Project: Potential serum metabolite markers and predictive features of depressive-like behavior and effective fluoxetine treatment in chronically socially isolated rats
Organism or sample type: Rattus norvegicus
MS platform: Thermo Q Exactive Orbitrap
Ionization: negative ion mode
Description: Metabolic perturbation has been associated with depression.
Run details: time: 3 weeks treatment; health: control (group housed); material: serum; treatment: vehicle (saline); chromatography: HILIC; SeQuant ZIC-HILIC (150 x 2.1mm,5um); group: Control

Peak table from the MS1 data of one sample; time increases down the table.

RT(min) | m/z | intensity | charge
16.44 | 630.803 | 2.1e4 | -
16.44 | 204.049 | 1.7e4 | -
16.44 | 199.023 | 8.3e3 | -
16.49 | 138.095 | 4.6e5 | -
16.49 | 521.327 | 3.7e5 | -
16.49 | 263.136 | 1.9e5 | -
16.49 | 369.198 | 1.6e5 | -
16.49 | 61.988 | 1.6e5 | -
16.49 | 319.034 | 1.3e5 | -
16.49 | 132.081 | 1.2e5 | -
16.49 | 182.110 | 1.1e5 | -
16.49 | 273.029 | 9.6e4 | -
16.49 | 89.003 | 6.7e4 | -
16.49 | 209.082 | 5.9e4 | -
16.49 | 127.016 | 5.4e4 | -
16.49 | 229.118 | 4.3e4 | -
16.49 | 165.090 | 3.3e4 | -
16.49 | 182.116 | 2.9e4 | -
16.49 | 383.193 | 2.6e4 | -
16.49 | 543.308 | 2.2e4 | -
16.49 | 171.948 | 2.1e4 | -
16.49 | 303.062 | 2.1e4 | -
16.49 | 287.085 | 1.9e4 | -
16.49 | 89.008 | 1.9e4 | -
16.49 | 146.037 | 1.6e4 | -
16.49 | 211.079 | 1.5e4 | -
16.49 | 139.016 | 1.0e4 | -
16.55 | 131.079 | 1.1e5 | -
16.55 | 71.014 | 8.8e4 | -
16.55 | 114.057 | 7.0e4 | -
16.55 | 557.305 | 5.3e4 | -
16.55 | 173.165 | 4.3e4 | -
16.55 | 129.021 | 3.1e4 | -
16.55 | 236.100 | 2.7e4 | -
16.55 | 251.100 | 2.6e4 | -
16.55 | 77.016 | 1.7e4 | -
16.55 | 196.055 | 1.6e4 | -
16.55 | 172.099 | 1.4e4 | -
16.55 | 153.032 | 1.3e4 | -
16.55 | 316.115 | 1.1e4 | -
16.55 | 163.041 | 8.2e3 | -
16.60 | 202.120 | 1.9e5 | -
16.60 | 342.189 | 9.2e4 | -
16.60 | 280.091 | 7.6e4 | -
16.60 | 151.052 | 3.7e4 | -
16.60 | 348.141 | 3.0e4 | -
16.60 | 194.083 | 1.5e4 | -
16.60 | 135.077 | 1.4e4 | -
16.60 | 119.026 | 1.0e4 | -
16.60 | 121.072 | 8.9e3 | -
16.66 | 189.125 | 4.4e5 | -
16.66 | 236.065 | 1.7e5 | -
16.66 | 253.056 | 1.0e5 | -
16.66 | 169.076 | 4.5e4 | -
16.66 | 314.008 | 4.2e4 | -
16.66 | 335.157 | 2.4e4 | -
16.66 | 317.146 | 1.2e4 | -
16.71 | 132.869 | 1.5e5 | -
16.71 | 89.048 | 5.8e4 | -
16.77 | 174.003 | 2.6e5 | -
16.77 | 86.000 | 1.6e5 | -
16.77 | 219.135 | 1.3e5 | -
16.77 | 157.873 | 5.3e4 | -
16.77 | 146.984 | 3.4e4 | -
16.82 | 89.022 | 2.7e5 | -
16.82 | 89.016 | 5.0e4 | -
16.82 | 257.112 | 2.2e4 | -
16.82 | 114.991 | 2.0e4 | -
16.82 | 78.959 | 8.4e3 | -
16.88 | 225.100 | 4.9e5 | -
16.88 | 129.057 | 3.3e5 | -
16.88 | 135.031 | 3.1e5 | -
16.88 | 96.961 | 2.3e5 | -
16.88 | 91.029 | 2.3e5 | -
16.88 | 195.052 | 1.7e5 | -
16.88 | 274.177 | 1.5e5 | -
16.88 | 293.176 | 9.4e4 | 1
16.88 | 172.959 | 7.4e4 | -
16.88 | 180.974 | 6.5e4 | -
16.88 | 277.140 | 6.2e4 | -
16.88 | 89.047 | 5.9e4 | -
16.88 | 289.033 | 3.2e4 | -
16.88 | 259.078 | 3.0e4 | -
16.88 | 275.056 | 3.0e4 | -
16.88 | 159.067 | 2.8e4 | -
16.88 | 286.026 | 2.2e4 | -
16.88 | 80.975 | 2.2e4 | -
16.88 | 155.047 | 2.1e4 | -
16.88 | 527.103 | 1.5e4 | -
16.88 | 134.001 | 1.5e4 | -
16.88 | 186.930 | 9.9e3 | -
16.88 | 338.197 | 8.6e3 | -
16.88 | 191.021 | 8.5e3 | -
16.93 | 126.937 | 5.0e5 | -
16.93 | 75.009 | 4.4e5 | -
16.93 | 291.028 | 4.1e5 | 1
16.93 | 61.988 | 4.0e5 | -
16.93 | 213.086 | 2.9e5 | -
16.93 | 391.128 | 2.2e5 | 1
16.93 | 153.113 | 1.9e5 | -
